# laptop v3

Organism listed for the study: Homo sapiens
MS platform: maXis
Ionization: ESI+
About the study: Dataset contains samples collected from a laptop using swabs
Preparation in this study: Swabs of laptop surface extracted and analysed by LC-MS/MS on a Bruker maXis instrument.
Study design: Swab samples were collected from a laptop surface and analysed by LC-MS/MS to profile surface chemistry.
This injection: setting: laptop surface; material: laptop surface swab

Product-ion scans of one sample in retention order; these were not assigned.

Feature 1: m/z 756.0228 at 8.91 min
756.0209 = 100
754.5189 = 28
754.4021 = 14
754.1597 = 16
753.5696 = 26
753.5135 = 37
753.0473 = 17
752.1733 = 14
736.5603 = 12
735.9075 = 13
735.4490 = 14
711.3968 = 18
702.4644 = 12
699.4844 = 24
657.5047 = 12
646.4397 = 25
645.4517 = 13
585.3641 = 15
503.2796 = 14
497.3310 = 12
469.8908 = 13
458.1421 = 12
430.9118 = 21
421.1523 = 12
401.2193 = 12
390.2586 = 14
352.9541 = 13
347.2922 = 13
315.9578 = 13
294.9499 = 14
265.9638 = 15
235.1264 = 12
235.0989 = 13
225.0560 = 12
161.0219 = 14
55.9629 = 13

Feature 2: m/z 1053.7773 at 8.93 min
1053.7695 = 100
1020.7157 = 12
943.6790 = 13
819.6177 = 15
813.5833 = 12
785.5947 = 13
699.5034 = 13
697.4979 = 23
690.8707 = 12
663.4174 = 13
575.3524 = 12
566.9081 = 12
515.9175 = 15
508.9477 = 16
502.2878 = 13
469.3218 = 13
459.2747 = 13
431.7583 = 13
422.8227 = 13
417.3007 = 15
403.2464 = 13
375.2471 = 14
368.1780 = 13
362.9141 = 15
355.9050 = 14
354.2264 = 16
337.2353 = 13
334.2077 = 15
325.1782 = 12
318.0251 = 14
285.9259 = 12
226.9513 = 27
198.2417 = 16
158.9657 = 14
151.1678 = 13
129.9868 = 14

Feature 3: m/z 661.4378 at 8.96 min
659.5377 = 57
659.4795 = 100
658.4791 = 31
646.4867 = 29
599.4366 = 23
595.4589 = 25
593.4750 = 46
549.3333 = 36
539.3510 = 22
525.4952 = 32
521.4144 = 25
453.7342 = 25
404.2565 = 39
403.2463 = 96
401.2473 = 28
401.2164 = 39
389.2373 = 23
375.2621 = 24
366.1392 = 28
361.2424 = 28
351.2256 = 23
333.1576 = 22
320.8647 = 25
293.1865 = 22
249.0842 = 31
243.0798 = 25
227.9584 = 30
224.7723 = 26
221.1205 = 39
221.0643 = 28
197.9784 = 24
196.1139 = 22
191.1086 = 22
161.1250 = 26
149.1332 = 28
149.0191 = 24

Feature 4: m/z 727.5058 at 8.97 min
727.5095 = 100
725.8864 = 4
725.5629 = 4
725.5242 = 8
724.6305 = 6
724.5759 = 10
724.5211 = 7
723.9805 = 4
723.6120 = 4
708.5797 = 6
706.8184 = 7
706.4835 = 6
706.1564 = 4
686.4437 = 6
685.4357 = 7
661.5060 = 4
661.4558 = 4
657.5002 = 4
622.8937 = 4
608.7519 = 4
588.4319 = 3
575.5189 = 4
473.2840 = 4
457.2355 = 4
445.3076 = 5
417.2230 = 4
365.1331 = 4
285.1899 = 4
282.2860 = 4
265.9745 = 4
262.2546 = 17
226.9503 = 8
218.9174 = 3
211.1011 = 3
172.9081 = 4
158.9618 = 4

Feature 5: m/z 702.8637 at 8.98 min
700.5461 = 28
699.9762 = 15
699.8258 = 16
699.5155 = 30
698.9922 = 48
686.4609 = 16
678.1407 = 16
677.8498 = 15
674.4637 = 18
669.5308 = 14
659.2904 = 14
645.6077 = 15
563.4822 = 13
447.3319 = 15
445.2604 = 13
444.7954 = 13
443.2744 = 18
419.2344 = 17
418.2270 = 16
417.2222 = 18
401.9521 = 18
377.1791 = 14
365.1418 = 17
362.9305 = 17
361.2236 = 13
325.1959 = 17
307.2041 = 13
295.0281 = 15
226.9512 = 100
213.8427 = 14
191.9208 = 17
173.1382 = 13
167.0623 = 14
163.0161 = 13
158.9638 = 42
135.0836 = 30

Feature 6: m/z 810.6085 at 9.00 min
810.6026 = 100
807.6481 = 15
807.5418 = 19
796.8039 = 11
793.5966 = 16
792.5718 = 11
788.8815 = 11
785.8409 = 11
777.5056 = 11
777.0547 = 10
775.5458 = 16
755.1979 = 11
710.5512 = 11
640.8480 = 10
613.4126 = 11
555.3761 = 20
529.3635 = 14
503.3250 = 12
486.3558 = 11
469.9256 = 14
469.3179 = 12
403.9404 = 11
400.9009 = 11
362.9319 = 17
361.1953 = 12
268.9639 = 10
265.9655 = 17
226.9507 = 32
199.1332 = 12
197.9742 = 23
171.1297 = 11
163.1179 = 10
158.9666 = 12
151.0824 = 12
130.0042 = 11

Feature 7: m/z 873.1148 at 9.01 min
873.1125 = 100
871.6081 = 45
870.6559 = 22
870.1625 = 9
869.6468 = 31
850.4092 = 11
849.5883 = 9
845.0877 = 9
844.0882 = 14
843.5945 = 11
835.5468 = 9
824.2474 = 9
810.5958 = 10
794.0223 = 9
742.4979 = 11
673.4684 = 9
634.8569 = 10
627.6530 = 9
605.9011 = 9
559.4954 = 11
511.9332 = 10
469.9237 = 19
442.8524 = 9
430.9150 = 22
401.9579 = 11
401.9301 = 9
387.3535 = 9
362.9287 = 32
353.0451 = 9
317.2281 = 11
289.1022 = 11
265.9581 = 18
256.9602 = 9
226.9863 = 10
226.9520 = 34
184.1101 = 10

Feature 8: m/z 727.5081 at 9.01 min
727.5083 = 100
725.6155 = 2
725.5520 = 2
725.3738 = 1
725.2552 = 1
724.5621 = 2
724.2472 = 1
723.5762 = 1
723.5348 = 2
720.1380 = 1
708.6848 = 1
706.4745 = 2
706.1389 = 2
703.1429 = 1
698.4754 = 1
695.4711 = 1
694.0875 = 1
686.4484 = 1
685.4309 = 3
591.4272 = 1
589.4824 = 1
475.3030 = 1
471.3046 = 1
445.2968 = 1
445.2549 = 1
443.2384 = 1
417.2340 = 2
409.2559 = 1
295.1597 = 1
265.9610 = 1
249.0057 = 1
237.0078 = 1

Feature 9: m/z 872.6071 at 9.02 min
872.6165 = 100
870.6716 = 31
870.6299 = 22
869.6580 = 44
869.1575 = 7
868.5596 = 7
861.2207 = 9
851.5323 = 7
843.6395 = 15
839.3044 = 8
834.9723 = 8
810.6100 = 8
806.5868 = 8
780.8966 = 7
643.1287 = 9
633.5083 = 9
613.4084 = 8
588.8511 = 7
566.8889 = 9
559.5270 = 8
536.3027 = 8
490.4197 = 7
432.9152 = 12
430.9089 = 16
401.9358 = 13
362.9259 = 18
337.1032 = 8
329.8232 = 8
319.1888 = 8
315.1942 = 8
277.2603 = 8
265.9662 = 8
258.9299 = 9
226.9510 = 26
195.0988 = 8
193.1180 = 9

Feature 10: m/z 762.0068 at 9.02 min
762.0034 = 10
760.4825 = 9
759.8439 = 11
759.5498 = 31
759.5401 = 17
758.5837 = 24
758.5428 = 32
756.9838 = 9
742.4689 = 9
741.8080 = 11
741.4993 = 10
738.8432 = 11
729.9924 = 9
729.0018 = 13
728.5107 = 32
728.0121 = 88
727.5024 = 100
706.8175 = 10
671.5330 = 10
662.3770 = 9
560.8775 = 9
490.8883 = 9
485.2820 = 10
463.3739 = 9
447.2768 = 11
430.9125 = 12
398.9792 = 11
351.2258 = 9
345.1496 = 10
285.1929 = 11
268.9600 = 9
265.9877 = 9
243.9423 = 9
239.1401 = 9
226.9535 = 19
223.0940 = 9

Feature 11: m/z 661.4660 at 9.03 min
661.4750 = 45
659.4927 = 42
658.4048 = 14
628.1196 = 15
609.4137 = 16
606.0167 = 14
601.5168 = 15
601.4364 = 15
583.5073 = 17
511.3067 = 16
489.3172 = 21
473.3746 = 17
459.2938 = 15
404.2385 = 48
403.2453 = 100
389.3117 = 14
389.2228 = 26
383.2207 = 24
377.2256 = 29
375.2196 = 16
349.8087 = 16
346.2180 = 18
336.3625 = 14
334.1962 = 14
288.0915 = 17
267.1183 = 20
249.1061 = 24
209.0682 = 15
207.0598 = 27
201.0989 = 17
200.9410 = 14
197.0787 = 15
189.0965 = 14
129.9835 = 16
119.0886 = 16
119.0517 = 17

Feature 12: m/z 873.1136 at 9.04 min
873.1105 = 100
870.6736 = 17
870.6622 = 13
870.6448 = 16
870.0922 = 10
869.6617 = 28
854.8729 = 6
854.0882 = 7
843.5871 = 8
818.5416 = 6
791.0319 = 8
789.5673 = 7
783.1494 = 6
712.8788 = 6
559.5314 = 8
524.8074 = 7
498.8967 = 14
481.7528 = 7
469.9242 = 9
456.1562 = 7
435.2620 = 8
430.9138 = 11
401.9343 = 9
366.1383 = 7
362.9280 = 9
331.1501 = 6
304.9776 = 7
265.9640 = 18
257.0458 = 6
256.2240 = 6
229.1492 = 7
228.1957 = 6
226.9532 = 22
149.1381 = 6
126.0623 = 6

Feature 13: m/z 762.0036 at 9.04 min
759.6560 = 8
759.5510 = 23
759.3471 = 8
758.5861 = 20
758.5479 = 18
757.5111 = 9
746.1639 = 8
740.8564 = 7
736.1393 = 9
729.5157 = 13
729.0147 = 15
728.5146 = 36
728.2218 = 7
728.0093 = 100
727.5071 = 95
727.2799 = 9
726.9976 = 8
726.5023 = 9
713.4576 = 7
556.6244 = 7
502.2719 = 10
498.8914 = 10
495.8111 = 7
495.3065 = 7
469.7998 = 7
445.2649 = 10
430.9940 = 7
421.2188 = 7
401.9353 = 7
401.2109 = 7
345.1906 = 7
303.1989 = 7
226.9509 = 13
216.9201 = 7
158.9693 = 8
138.9612 = 8

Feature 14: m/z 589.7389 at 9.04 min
589.7391 = 100
587.4872 = 26
587.4573 = 39
587.4053 = 44
586.3790 = 15
576.3254 = 14
568.3669 = 13
566.4061 = 14
554.9790 = 13
529.4183 = 12
520.0807 = 13
479.5078 = 14
469.3689 = 13
457.9288 = 15
451.3530 = 13
391.0717 = 14
365.1318 = 12
334.2052 = 13
333.2485 = 14
316.1873 = 15
305.1633 = 24
265.9523 = 24
242.8413 = 13
197.9645 = 16
175.9227 = 17
167.0186 = 15
136.0201 = 17

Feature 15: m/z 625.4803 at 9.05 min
592.9263 = 39
570.0558 = 30
497.4063 = 32
431.2706 = 32
411.3541 = 30
371.2210 = 39
370.2593 = 36
369.2406 = 100
347.2345 = 41
346.2073 = 36
345.2059 = 33
341.1960 = 43
315.1592 = 35
311.2952 = 34
310.3627 = 30
298.9035 = 30
285.2638 = 31
284.2639 = 34
278.9816 = 34
253.1839 = 30
217.0796 = 32
210.8842 = 30
205.0860 = 37
203.0154 = 34
201.0370 = 32
200.9553 = 35
197.9813 = 30
151.1066 = 32
143.0697 = 38
62.0837 = 37

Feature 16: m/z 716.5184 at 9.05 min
716.5213 = 81
714.9479 = 25
714.5479 = 100
714.5143 = 63
714.4727 = 36
714.0103 = 33
713.7657 = 23
713.5461 = 54
713.4706 = 43
712.4843 = 25
712.2578 = 24
697.1763 = 39
697.0932 = 27
685.5131 = 26
681.9515 = 28
649.4785 = 33
585.3730 = 23
562.4143 = 23
497.3974 = 22
488.4314 = 22
439.2770 = 24
435.1775 = 24
402.2192 = 28
397.2707 = 25
314.2103 = 25
273.2031 = 22
249.8381 = 24
226.9530 = 54
226.1578 = 24
214.1534 = 30
185.1349 = 23
173.1499 = 44
158.9688 = 45
115.1134 = 49
101.0965 = 24

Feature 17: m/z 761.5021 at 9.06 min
759.8428 = 3
759.5401 = 8
758.7474 = 3
758.6028 = 8
758.1232 = 4
757.9261 = 3
757.6073 = 6
757.5344 = 6
745.1814 = 3
742.1335 = 3
736.1777 = 3
729.5173 = 5
729.0027 = 11
728.6170 = 3
728.5114 = 32
728.0085 = 62
727.5087 = 100
726.4977 = 5
721.7354 = 3
720.1069 = 3
716.1798 = 5
657.7700 = 3
617.3579 = 3
556.8424 = 3
475.3128 = 3
463.3188 = 4
375.0968 = 3
369.2469 = 4
294.9292 = 3
289.1391 = 3
283.0483 = 4
265.9660 = 6
251.1285 = 3
226.9525 = 6
209.1151 = 4
136.0583 = 3

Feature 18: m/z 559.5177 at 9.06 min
559.5214 = 100
557.4498 = 8
547.8353 = 8
532.3781 = 7
527.8229 = 10
517.3456 = 8
511.8336 = 7
468.4433 = 11
443.4420 = 10
429.3774 = 8
393.9319 = 8
357.1664 = 9
337.7685 = 7
296.2008 = 8
281.3081 = 8
277.1821 = 12
273.1736 = 7
263.1857 = 12
263.1613 = 12
257.1161 = 7
250.1369 = 7
233.1386 = 14
233.1060 = 10
228.1027 = 11
184.8824 = 12
158.0906 = 10
149.0143 = 11
135.0836 = 11
135.0027 = 12

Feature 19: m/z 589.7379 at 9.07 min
589.7391 = 100
587.9258 = 6
587.5436 = 10
587.4613 = 22
587.3956 = 6
583.8540 = 6
571.4098 = 9
570.0417 = 7
556.8357 = 6
543.3951 = 7
523.3737 = 7
519.3782 = 6
519.3239 = 6
483.2948 = 7
477.3507 = 7
469.1881 = 6
455.2225 = 6
363.1929 = 6
334.1967 = 6
333.1833 = 7
311.2602 = 8
304.1830 = 7
303.1955 = 6
285.1833 = 7
281.9087 = 14
280.1653 = 6
247.0894 = 7
243.0584 = 6
216.9282 = 7
153.0832 = 6

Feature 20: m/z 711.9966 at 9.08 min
711.9941 = 100
710.4745 = 29
709.7237 = 19
709.5693 = 27
709.5101 = 19
708.5902 = 20
708.5501 = 36
708.5065 = 22
708.1936 = 20
699.7524 = 22
686.8021 = 40
686.4767 = 29
667.4614 = 20
643.4898 = 27
537.9624 = 20
508.9496 = 19
429.2840 = 29
403.2785 = 20
401.2625 = 23
401.2325 = 42
400.2239 = 20
362.2500 = 19
361.2318 = 22
324.0174 = 21
311.1410 = 21
304.9847 = 21
265.9651 = 28
243.1808 = 24
226.9516 = 44
214.1537 = 23
185.1382 = 51
173.1530 = 39
132.9910 = 20
129.9898 = 25
84.9925 = 21
58.8936 = 20

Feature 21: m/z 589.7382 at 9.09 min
589.7402 = 100
587.4634 = 32
587.3983 = 9
586.4542 = 13
586.4174 = 10
575.2269 = 10
574.9838 = 10
563.7014 = 9
562.4416 = 9
550.6768 = 10
540.8203 = 9
523.3680 = 9
475.3491 = 9
365.1273 = 10
333.2189 = 15
331.2224 = 11
329.2273 = 9
305.1761 = 9
303.1982 = 15
287.3492 = 9
263.1639 = 9
251.1198 = 13
215.0566 = 9
193.1234 = 9
177.0504 = 10
169.0830 = 9
120.0016 = 9
118.9671 = 11

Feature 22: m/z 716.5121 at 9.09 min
714.6944 = 24
714.5292 = 86
713.5399 = 100
698.4418 = 23
619.4334 = 24
589.7194 = 23
575.4320 = 28
545.3781 = 27
520.3791 = 23
429.2831 = 26
419.2444 = 25
405.2257 = 23
403.2438 = 32
402.2339 = 23
389.2212 = 23
379.9252 = 26
375.9128 = 31
371.2433 = 29
362.9182 = 38
354.0796 = 23
328.9027 = 27
326.9622 = 30
311.2185 = 26
275.0330 = 29
265.1094 = 23
231.1942 = 44
226.9498 = 60
214.1565 = 24
185.1443 = 25
173.1528 = 87
163.1097 = 23
161.1299 = 23
117.1006 = 23
115.1123 = 23
115.0099 = 23

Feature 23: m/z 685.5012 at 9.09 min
685.4953 = 52
683.4816 = 17
667.1174 = 10
666.8032 = 10
666.7592 = 13
615.9000 = 10
477.3410 = 10
439.1762 = 10
431.2906 = 18
430.3453 = 10
430.2834 = 10
429.2567 = 22
416.2401 = 10
405.2629 = 18
403.2501 = 32
402.2343 = 38
401.3235 = 10
401.2281 = 100
399.2159 = 19
375.2423 = 11
371.1935 = 10
315.1657 = 12
304.1616 = 10
293.9050 = 11
265.1418 = 10
233.1541 = 11
233.1025 = 10
231.1364 = 12
226.9537 = 39
209.1146 = 10
187.1083 = 12
179.1068 = 11
179.0376 = 10
172.8633 = 12
158.9640 = 10
145.0239 = 10

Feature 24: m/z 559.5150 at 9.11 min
559.5117 = 100
557.4494 = 23
557.4130 = 14
556.5812 = 7
556.4171 = 8
527.3148 = 11
524.3602 = 9
517.3490 = 10
516.3417 = 8
495.3720 = 8
489.0768 = 10
445.3777 = 13
431.7490 = 8
391.2048 = 9
381.2946 = 11
381.2169 = 8
378.0324 = 11
366.1539 = 7
264.0388 = 12
261.1582 = 11
249.1408 = 11
235.1318 = 10
233.1117 = 11
231.1062 = 9
226.9685 = 12
222.8474 = 9
216.9202 = 10
191.0263 = 12
184.8847 = 9
143.1122 = 12
131.0556 = 11

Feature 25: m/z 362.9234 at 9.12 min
361.3680 = 28
361.2999 = 44
361.2253 = 53
361.1903 = 36
360.2160 = 51
347.1841 = 48
346.7137 = 40
342.0680 = 42
336.2529 = 36
327.9730 = 29
323.1225 = 41
320.2089 = 64
320.1200 = 53
319.1885 = 47
306.1310 = 48
277.1773 = 55
276.1719 = 42
276.1422 = 47
272.0470 = 36
254.1082 = 47
243.1027 = 82
239.0077 = 54
226.9514 = 100
194.2358 = 52
180.9851 = 41
163.0818 = 51
161.0214 = 38
158.9648 = 75
156.9996 = 29
139.0806 = 68
105.0590 = 32
96.0372 = 72
90.9767 = 36

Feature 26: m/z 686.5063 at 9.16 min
684.5143 = 10
684.3258 = 8
683.4814 = 18
670.4359 = 9
667.1219 = 13
666.7888 = 12
659.1262 = 11
649.1382 = 9
642.7807 = 8
619.4487 = 9
619.3794 = 8
605.9090 = 12
594.7039 = 8
498.8880 = 11
429.2596 = 13
404.9380 = 10
403.2335 = 9
402.2372 = 17
401.2317 = 100
400.2034 = 8
399.2255 = 13
379.8131 = 8
373.1809 = 9
333.7202 = 8
309.1899 = 9
304.9751 = 9
289.2604 = 8
265.9611 = 13
245.9371 = 9
232.9053 = 8
226.9554 = 13
197.9672 = 8
177.0955 = 8
158.9792 = 8
144.9402 = 8
125.8390 = 9

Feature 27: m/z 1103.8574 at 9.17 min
1103.8535 = 100
1101.8197 = 6
1100.3350 = 5
1043.8340 = 5
1038.1049 = 5
834.4322 = 6
752.5425 = 6
695.3295 = 5
669.1545 = 6
641.3498 = 7
616.4730 = 5
596.0284 = 6
566.8804 = 7
564.9441 = 6
557.3652 = 5
522.2999 = 6
486.3370 = 6
417.2187 = 5
403.2522 = 7
401.9301 = 5
391.0241 = 6
362.9173 = 9
361.2283 = 5
353.3805 = 6
333.9454 = 5
327.2174 = 10
306.1838 = 5
304.9669 = 6
302.2249 = 5
226.9519 = 18
218.9113 = 5
217.0852 = 5
161.0316 = 8
158.9672 = 8
131.9016 = 6
90.8876 = 6

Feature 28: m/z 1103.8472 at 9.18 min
1103.8501 = 100
1073.7437 = 6
973.8219 = 5
963.6166 = 6
876.0700 = 5
796.7785 = 4
763.2710 = 4
696.9132 = 4
627.4613 = 4
624.7944 = 4
580.3553 = 4
550.0889 = 4
521.3047 = 4
515.1306 = 4
493.1441 = 6
469.9324 = 4
466.7910 = 5
430.9110 = 6
425.2250 = 4
391.2125 = 4
375.2538 = 5
362.9950 = 5
362.9261 = 5
356.9401 = 4
265.9792 = 5
265.9603 = 7
243.9511 = 5
227.9560 = 4
226.9501 = 17
216.0695 = 6
212.9738 = 4
203.0632 = 6
197.9781 = 4
158.9628 = 10
111.1343 = 4
107.9647 = 4

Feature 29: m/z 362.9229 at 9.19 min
361.2370 = 33
361.1978 = 19
354.9668 = 26
345.1529 = 22
323.1545 = 26
317.2129 = 25
305.1402 = 28
295.1846 = 22
271.0540 = 18
250.8443 = 14
233.2755 = 16
229.1243 = 18
226.9553 = 37
221.2739 = 33
177.8396 = 19
176.1176 = 21
170.0487 = 26
167.0825 = 21
159.0869 = 19
158.9646 = 100
149.1159 = 17
133.8842 = 19
131.1011 = 28
129.9879 = 22
103.1236 = 19
102.0964 = 24
90.9900 = 24

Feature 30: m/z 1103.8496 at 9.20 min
1103.8490 = 100
1101.8105 = 4
1100.0778 = 3
1099.8403 = 3
1039.8995 = 3
1035.2303 = 3
976.8160 = 3
897.4640 = 3
830.4679 = 3
815.0854 = 4
763.6099 = 4
699.0046 = 3
690.0804 = 3
547.9323 = 3
480.9845 = 3
454.3059 = 3
447.9261 = 3
433.2545 = 3
431.2288 = 3
431.1256 = 3
430.9168 = 6
407.1066 = 3
401.9516 = 3
362.9196 = 5
323.1942 = 3
320.8641 = 3
313.9633 = 3
304.9684 = 3
266.0006 = 3
265.9614 = 4
256.0296 = 3
226.9525 = 13
217.1877 = 3
216.9263 = 7
198.9531 = 3
158.9656 = 5

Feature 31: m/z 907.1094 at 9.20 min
905.6061 = 15
905.1796 = 8
904.6591 = 17
904.1633 = 12
903.6523 = 14
903.5204 = 11
903.2514 = 9
874.6076 = 13
873.6122 = 41
873.2496 = 12
873.1153 = 95
872.7449 = 13
872.6127 = 100
843.1973 = 9
770.8254 = 12
747.5308 = 11
715.8170 = 8
703.8601 = 9
655.4100 = 9
643.4766 = 8
634.8683 = 20
633.5182 = 8
566.8877 = 17
537.9063 = 11
483.1105 = 9
439.3141 = 9
430.9146 = 46
367.1974 = 10
364.0797 = 9
362.9272 = 33
333.9709 = 10
265.9633 = 9
251.1533 = 9
226.9506 = 43
184.1042 = 8
158.9618 = 9

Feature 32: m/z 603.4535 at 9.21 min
603.4584 = 58
601.4621 = 23
593.6328 = 16
536.3579 = 18
533.4101 = 13
469.9156 = 12
385.2967 = 13
372.6740 = 12
349.2213 = 15
348.2159 = 37
347.2891 = 16
347.2204 = 100
345.2715 = 12
345.1972 = 13
320.1913 = 12
319.1901 = 59
315.1588 = 15
308.2888 = 15
307.1584 = 12
301.1674 = 13
293.0536 = 17
291.1641 = 12
273.1798 = 12
266.9582 = 15
265.9586 = 13
265.1516 = 14
247.1391 = 12
237.0016 = 13
226.9510 = 31
205.1969 = 12
197.9682 = 17
187.1629 = 12
158.9654 = 18
129.9866 = 29
124.9417 = 13

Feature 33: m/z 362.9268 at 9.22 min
361.2370 = 18
361.1761 = 17
359.2019 = 13
348.2337 = 13
347.1733 = 14
315.9289 = 20
279.1176 = 13
278.0655 = 14
274.1865 = 13
265.0837 = 17
253.1141 = 14
249.1501 = 16
244.1039 = 12
242.7389 = 12
228.9531 = 12
226.9495 = 79
222.1239 = 12
214.8148 = 12
212.1565 = 19
188.9493 = 14
188.0044 = 17
186.1523 = 13
170.0619 = 16
165.0533 = 16
163.0794 = 12
158.9868 = 42
158.9640 = 100
154.1871 = 15
150.8793 = 12
147.0956 = 12
140.0885 = 14
135.0742 = 15
109.0772 = 12
90.9789 = 12
76.9887 = 21
57.9058 = 12

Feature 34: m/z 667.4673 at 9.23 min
667.4688 = 100
665.9592 = 11
665.7180 = 10
665.5018 = 18
665.4473 = 18
665.3897 = 12
664.9418 = 19
664.4559 = 10
658.1874 = 10
648.2876 = 14
632.4478 = 11
628.7778 = 9
627.3326 = 10
606.3939 = 9
557.4218 = 10
470.9206 = 9
430.9092 = 9
415.2801 = 10
409.3163 = 10
396.0139 = 11
383.2271 = 14
362.9227 = 25
361.2511 = 10
311.2937 = 10
283.2616 = 16
266.2375 = 9
241.1337 = 10
226.9501 = 33
158.9630 = 19
139.9920 = 9

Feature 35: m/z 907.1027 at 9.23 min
905.1533 = 13
904.6655 = 22
903.6826 = 16
903.6382 = 26
902.6758 = 18
875.1611 = 9
874.6226 = 16
874.1306 = 27
873.8655 = 10
873.6237 = 92
873.1111 = 84
872.7622 = 10
872.6061 = 100
863.0425 = 9
767.1828 = 11
566.8940 = 11
498.8992 = 14
469.9136 = 9
455.7567 = 9
432.9028 = 10
430.9165 = 39
362.9303 = 29
333.9818 = 9
331.1860 = 11
304.9654 = 9
294.9408 = 15
284.2167 = 9
265.9670 = 13
257.9550 = 9
235.1333 = 9
226.9526 = 35
159.0018 = 9
158.9620 = 13
137.0666 = 9
132.9588 = 10
129.9790 = 9

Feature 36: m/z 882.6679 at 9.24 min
882.6570 = 100
880.6992 = 12
879.6345 = 13
878.9668 = 9
878.6639 = 12
865.5737 = 9
856.6055 = 9
850.5753 = 8
846.0904 = 9
805.4297 = 9
769.5804 = 8
675.9460 = 9
594.8447 = 8
567.8878 = 8
545.3510 = 8
540.8990 = 8
535.3776 = 9
503.3125 = 8
502.9067 = 8
469.9175 = 11
430.9041 = 11
423.2842 = 9
404.9315 = 8
363.1925 = 8
346.1737 = 9
335.7065 = 8
327.9409 = 8
304.9726 = 10
294.9405 = 10
288.1928 = 8
237.0170 = 9
233.0693 = 10
226.9551 = 14
193.1097 = 8
193.0213 = 9
51.0635 = 9

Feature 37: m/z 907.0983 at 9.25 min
905.1638 = 15
904.6586 = 27
903.6816 = 11
902.6952 = 10
884.2313 = 11
875.0865 = 11
874.6118 = 21
874.1518 = 21
874.1126 = 21
873.6202 = 41
873.1124 = 77
872.6115 = 100
857.9171 = 11
854.4785 = 10
843.5513 = 11
770.8530 = 11
702.8694 = 15
673.8707 = 13
634.8764 = 16
605.9131 = 17
566.8890 = 23
499.9645 = 11
498.9070 = 38
476.9689 = 12
474.0287 = 11
463.2978 = 11
437.1713 = 11
434.0049 = 13
430.9149 = 57
365.1350 = 16
362.9282 = 41
275.2020 = 12
265.9642 = 27
226.9523 = 54
174.9406 = 13
158.9647 = 31

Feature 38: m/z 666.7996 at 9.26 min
666.7902 = 100
664.4543 = 27
663.6072 = 15
663.5187 = 30
647.7778 = 16
644.7194 = 18
642.0967 = 14
603.4509 = 15
601.2207 = 16
599.4473 = 17
590.0592 = 15
589.7598 = 17
461.6729 = 17
460.9938 = 17
430.9110 = 17
393.9400 = 14
383.2305 = 15
382.9437 = 14
380.0659 = 14
374.3815 = 15
362.9173 = 14
359.2289 = 16
357.0577 = 15
311.2976 = 30
265.9635 = 15
265.1846 = 16
226.9538 = 73
217.0739 = 14
165.1302 = 14
158.9678 = 16

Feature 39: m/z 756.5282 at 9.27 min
756.5264 = 100
754.5285 = 5
754.1967 = 4
754.0319 = 2
753.5591 = 4
753.0321 = 3
752.5334 = 3
751.9421 = 3
737.1725 = 2
735.5547 = 3
735.1666 = 4
730.8221 = 3
727.5068 = 4
724.5054 = 3
713.1501 = 3
687.5190 = 3
674.9687 = 2
657.6564 = 3
511.5986 = 3
497.3319 = 4
485.2646 = 3
469.9329 = 3
469.2993 = 3
466.2887 = 2
455.9897 = 3
430.9082 = 3
397.8160 = 2
362.9223 = 4
352.8945 = 4
341.3255 = 3
260.9076 = 2
226.9552 = 9
216.9216 = 4
175.0374 = 4

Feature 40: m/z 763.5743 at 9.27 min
763.5767 = 100
761.5505 = 14
761.0335 = 14
760.6750 = 20
760.5360 = 23
759.5297 = 19
734.0262 = 12
728.5038 = 16
728.0009 = 30
727.5214 = 12
720.1321 = 12
711.4501 = 14
693.5632 = 11
692.5908 = 11
627.1578 = 11
620.4731 = 12
606.9173 = 13
596.8536 = 12
595.8824 = 12
589.4684 = 13
564.4429 = 11
488.9449 = 11
485.2859 = 15
449.3015 = 14
430.9153 = 13
362.9188 = 19
353.2316 = 12
336.0524 = 11
315.1869 = 12
248.3094 = 14
231.1999 = 11
226.9456 = 16
222.9810 = 11
216.9239 = 15
107.0864 = 11
69.0646 = 11
